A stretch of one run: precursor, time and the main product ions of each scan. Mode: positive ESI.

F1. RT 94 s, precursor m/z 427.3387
strong, above 30% of base peak:
234.9609
medium, 5-30%:
84.9603 / 102.9704 / 206.9664 / 216.9504 / 235.9622 / 252.9717 / 348.9409
weak, below 5%:
217.9515 / 349.9425

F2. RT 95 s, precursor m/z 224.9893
strong, above 30% of base peak:
191.9894 / 219.9844
medium, 5-30%:
163.9944 / 218.9834
weak, below 5%:
135.9996 / 154.0100 / 190.9884 / 201.9736

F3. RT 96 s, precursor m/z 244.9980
strong, above 30% of base peak:
221.9301 / 221.9824
medium, 5-30%:
84.0815 / 84.9603 / 88.9533 / 193.9875 / 209.9318 / 220.9819 / 235.0157 / 239.9553

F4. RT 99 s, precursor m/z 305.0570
strong, above 30% of base peak:
191.0763 / 237.0692
medium, 5-30%:
84.9603 / 106.9515 / 129.1022 / 214.9377 / 234.9611 / 237.0455 / 258.9274 / 305.0558

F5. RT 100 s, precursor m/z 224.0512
strong, above 30% of base peak:
190.9884 / 218.9833
medium, 5-30%:
134.9988 / 153.0093 / 162.9935 / 200.9726

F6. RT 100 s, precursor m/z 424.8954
strong, above 30% of base peak:
90.9772 / 220.9341 / 288.9210
medium, 5-30%:
106.9509 / 373.9488
weak, below 5%:
57.0148 / 197.0883 / 213.1012 / 261.7379 / 366.9717

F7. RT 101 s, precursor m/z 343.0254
strong, above 30% of base peak:
90.9772 / 207.0506
medium, 5-30%:
91.9108 / 126.0528 / 183.1103 / 191.0771 / 206.9551 / 265.1776 / 274.7502 / 274.9424

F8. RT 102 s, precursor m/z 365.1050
strong, above 30% of base peak:
365.1048
medium, 5-30%:
90.9772 / 164.9301 / 191.1395 / 200.0415 / 218.8469 / 219.0799 / 228.9557 / 288.8609 / 362.0120

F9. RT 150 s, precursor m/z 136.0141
strong, above 30% of base peak:
91.0547 / 119.0492
medium, 5-30%:
100.0243 / 131.0187

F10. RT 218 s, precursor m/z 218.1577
strong, above 30% of base peak:
72.0815 / 73.0848
medium, 5-30%:
218.1578
weak, below 5%:
55.0551 / 172.1517

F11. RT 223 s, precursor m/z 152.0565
strong, above 30% of base peak:
152.0565
medium, 5-30%:
107.9604
weak, below 5%:
63.0011

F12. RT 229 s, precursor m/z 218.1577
strong, above 30% of base peak:
72.0816 / 73.0848
medium, 5-30%:
218.1577
weak, below 5%:
55.0552 / 70.0659 / 92.0113

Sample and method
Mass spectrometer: Q Exactive
Study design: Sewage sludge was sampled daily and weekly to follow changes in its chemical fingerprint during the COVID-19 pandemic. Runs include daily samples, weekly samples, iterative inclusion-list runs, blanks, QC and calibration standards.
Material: sewage sludge
Method: iterative inclusion list acquisition
Data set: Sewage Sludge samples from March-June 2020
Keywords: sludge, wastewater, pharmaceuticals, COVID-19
